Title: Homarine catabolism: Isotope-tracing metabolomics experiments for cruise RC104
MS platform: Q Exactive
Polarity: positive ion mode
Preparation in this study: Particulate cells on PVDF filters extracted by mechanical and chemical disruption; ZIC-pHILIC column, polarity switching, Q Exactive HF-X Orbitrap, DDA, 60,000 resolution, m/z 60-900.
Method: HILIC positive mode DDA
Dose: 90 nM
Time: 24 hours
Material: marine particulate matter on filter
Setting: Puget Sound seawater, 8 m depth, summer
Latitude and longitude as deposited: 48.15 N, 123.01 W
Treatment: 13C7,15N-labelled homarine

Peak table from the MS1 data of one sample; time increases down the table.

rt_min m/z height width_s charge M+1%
5.72 610.1835 8.0e3 45 - -
5.74 166.0723 2.9e4 38 - -
5.74 131.0428 2.4e4 23 - -
5.74 80.0501 1.8e4 245 - -
5.74 293.8955 1.3e4 19 - -
5.74 145.9854 1.3e4 14 - -
5.74 228.2321 1.1e4 200 - -
5.74 225.0293 1.1e4 24 - -
5.74 330.2634 8.7e3 10 - -
5.74 176.1070 7.9e3 30 - -
5.74 123.6508 7.9e3 10 - -
5.76 139.0519 6.6e4 11 - -
5.76 148.9934 4.1e4 73 - -
5.76 146.5326 2.6e4 18 - -
5.76 192.1747 1.5e4 201 - -
5.76 193.1335 1.5e4 87 - -
5.76 280.1289 1.3e4 37 - -
5.76 475.2968 1.2e4 12 - -
5.76 396.3946 1.2e4 20 - -
5.76 392.2871 1.1e4 27 - -
5.76 175.1076 9.6e3 16 - -
5.76 118.1229 8.8e3 28 - -
5.78 520.3546 3.4e4 56 - -
5.78 404.0318 1.2e4 15 - -
5.78 427.1076 1.1e4 19 - -
5.78 141.0613 1.0e4 14 - -
5.78 217.1067 7.9e3 17 - -
5.78 104.1073 7.7e3 26 - -
5.80 383.3993 5.3e4 224 1 32
5.80 112.0872 1.8e4 25 - -
5.80 312.2293 1.4e4 30 - -
5.80 371.3265 1.3e4 94 - -
5.80 358.2333 1.2e4 20 - -
5.80 146.0498 1.1e4 9 - -
5.82 141.1384 1.4e4 14 - -
5.82 268.1266 1.3e4 12 - -
5.82 262.1648 1.3e4 16 - -
5.82 420.3315 9.8e3 104 - -
5.84 84.0579 5.2e4 10 - -
5.84 98.9846 2.1e4 36 - -
5.84 408.2223 2.0e4 24 - -
5.84 137.1073 1.7e4 26 - -
5.84 259.1650 1.2e4 15 - -
5.84 101.0713 1.1e4 60 - -
5.84 190.0498 1.1e4 46 - -
5.86 215.1390 2.7e4 156 - -
5.86 107.0607 1.7e4 13 - -
5.86 380.1913 1.3e4 23 - -
5.86 145.5248 1.3e4 8 - -
5.88 282.1422 2.2e4 64 - -
5.88 98.0968 2.0e4 9 - -
5.88 244.2633 1.7e4 44 - -
5.88 235.0802 1.7e4 19 - -
5.88 708.5106 1.5e4 21 - -
5.88 262.1436 1.0e4 22 - -
5.91 223.1076 2.4e4 52 - -
5.91 273.2533 1.9e4 10 - -
5.91 436.3418 1.7e4 22 - -
5.91 243.2065 1.7e4 61 - -
5.93 261.1208 3.1e4 23 - -
5.93 145.9824 2.3e4 10 - -
5.93 171.0797 2.2e4 18 - -
5.93 211.1077 1.9e4 9 - -
5.95 319.0544 3.1e4 39 - -
5.95 230.0592 2.8e4 10 - -
5.95 126.0775 2.0e4 22 - -
5.95 95.0496 1.9e4 14 - -
5.97 154.0442 6.4e4 35 - -
5.97 158.1175 2.3e4 19 - -
5.99 84.0579 5.6e4 23 - -
5.99 176.0351 4.5e4 24 - -
5.99 95.0860 1.6e4 28 - -
6.01 343.2952 4.1e4 29 - -
6.03 96.0814 2.3e4 10 - -
6.03 107.0607 2.0e4 12 - -
6.05 226.1589 3.7e4 74 - -
6.05 110.0603 2.0e4 14 - -
6.07 60.0645 6.8e4 59 - -
6.07 196.0039 4.6e4 25 - -
6.07 145.0400 3.0e4 27 - -
6.09 339.3449 6.9e4 16 - -
6.09 66.0345 2.5e4 22 - -
6.09 134.0965 2.3e4 20 - -
6.12 257.1526 5.3e4 11 - -
6.12 124.0709 4.7e4 18 - -
6.12 219.0797 4.6e4 7 - -
6.12 99.0823 3.8e4 22 - -
6.12 60.0582 3.4e4 25 - -
6.14 291.1433 6.6e4 13 - -
6.14 160.0368 6.5e4 22 - -
6.14 99.0760 4.8e4 23 - -
6.14 147.0826 4.5e4 19 - -
6.14 202.1281 2.9e4 30 - -
6.14 162.1277 2.8e4 18 - -
6.16 202.1218 6.1e4 17 - -
6.16 144.6216 5.0e4 11 - -
6.16 269.1606 4.1e4 55 - -
6.16 78.0343 2.9e4 22 - -
6.16 122.5473 2.6e4 5 - -
6.18 84.0481 5.9e4 16 - -
6.18 220.1331 4.2e4 104 - -
6.18 492.3233 3.1e4 24 - -
6.18 141.0627 2.8e4 25 - -
6.20 283.1229 7.0e4 16 - -
6.20 138.0247 5.4e4 27 - -
6.20 167.0540 4.6e4 18 - -
6.20 146.0542 4.4e4 17 - -
6.20 290.1401 4.2e4 12 - -
6.20 146.0968 3.9e4 15 - -
6.20 93.0577 3.8e4 30 - -
6.20 124.0773 3.7e4 23 - -
6.20 101.0552 3.1e4 18 - -
6.20 240.1422 2.7e4 57 - -
6.21 212.1433 6.5e4 247 - -
6.21 95.0555 4.0e4 19 - -
6.21 274.2738 3.1e4 7 - -
6.21 91.0422 3.1e4 8 - -
6.21 123.6352 2.3e4 13 - -
6.21 286.2122 2.1e4 19 - -
6.23 146.0506 2.7e4 7 - -
6.23 80.0501 2.0e4 19 - -
6.25 260.1603 7.4e4 107 - -
6.25 340.2673 4.7e4 80 - -
6.25 146.1681 3.2e4 11 - -
6.25 138.1403 2.7e4 7 - -
6.25 192.9444 2.3e4 11 - -
6.25 273.2535 2.2e4 27 - -
6.25 110.0603 2.0e4 20 - -
6.27 285.2000 4.3e4 68 - -
6.27 60.0451 3.2e4 39 - -
6.27 384.3581 3.0e4 65 - -
6.27 67.0424 2.5e4 19 - -
6.27 315.3004 2.0e4 31 - -
6.30 200.0488 6.2e4 42 - -
6.30 158.1175 4.3e4 20 - -
6.30 234.1851 2.9e4 32 - -
6.30 165.1467 2.5e4 22 - -
6.30 208.1696 2.4e4 6 - -
6.30 82.0532 2.0e4 23 - -
6.32 84.0580 5.2e4 8 - -
6.32 268.1266 3.1e4 17 - -
6.32 145.5251 3.0e4 10 - -
6.34 175.1077 2.8e4 26 - -
6.34 66.0346 1.9e4 38 - -
6.34 243.2066 1.8e4 30 - -
6.34 98.9846 1.5e4 5 - -
6.36 166.0723 1.8e4 10 - -
6.36 324.2168 1.3e4 6 - -
6.38 289.0404 3.2e4 24 - -
6.38 352.0360 2.2e4 15 - -
6.38 215.1390 2.1e4 23 - -
6.38 347.3057 9.9e3 12 - -
6.40 61.0404 7.0e4 23 - -
6.40 311.1459 1.6e4 10 - -
6.40 298.1143 1.5e4 9 - -
6.40 332.1854 1.1e4 29 - -
6.41 130.1591 7.5e4 179 - -
6.41 107.0706 1.3e4 78 - -
6.43 275.0749 5.4e4 24 - -
6.43 193.1335 2.1e4 7 - -
6.43 122.5473 1.9e4 10 - -
6.43 188.1281 1.2e4 22 - -
6.46 246.1448 5.5e4 103 - -
6.46 336.3258 1.5e4 26 - -
6.46 313.1431 1.3e4 15 - -
6.46 115.0950 1.1e4 62 - -
6.48 87.0558 8.6e3 26 - -
6.50 84.0579 4.3e4 10 - -
6.50 218.1387 3.1e4 19 - -
6.50 220.1179 2.1e4 26 - -
6.50 254.0964 2.1e4 15 - -
6.50 244.2633 1.3e4 19 - -
6.50 146.1172 1.1e4 9 - -
6.53 230.2478 3.1e4 65 - -
6.53 109.1015 1.1e4 23 - -
6.53 282.1423 9.8e3 17 - -
6.55 216.0958 1.2e4 16 - -
6.55 199.1805 1.2e4 70 - -
6.55 112.0620 1.0e4 17 - -
6.58 371.3266 1.4e4 29 - -
6.58 224.1644 1.3e4 59 - -
6.58 179.1624 1.3e4 29 - -
6.58 213.0944 1.1e4 15 - -
6.58 223.0960 1.1e4 65 - -
6.58 74.0607 1.1e4 51 - -
6.58 330.2637 1.1e4 23 - -
6.58 193.0948 1.0e4 31 - -
6.58 158.1538 9.8e3 16 - -
6.60 168.0927 1.8e4 9 - -
6.60 256.2633 1.5e4 29 - -
6.60 165.1387 1.2e4 37 - -
6.60 154.0862 1.2e4 44 - -
6.60 324.2167 1.1e4 27 - -
6.60 317.1818 1.1e4 59 - -
6.60 176.1434 1.0e4 65 - -
6.60 142.0863 9.5e3 58 - -
6.62 237.0903 1.2e4 31 - -
6.62 158.0447 9.7e3 20 - -
6.62 103.0506 8.9e3 16 - -
6.62 96.0642 8.6e3 48 - -
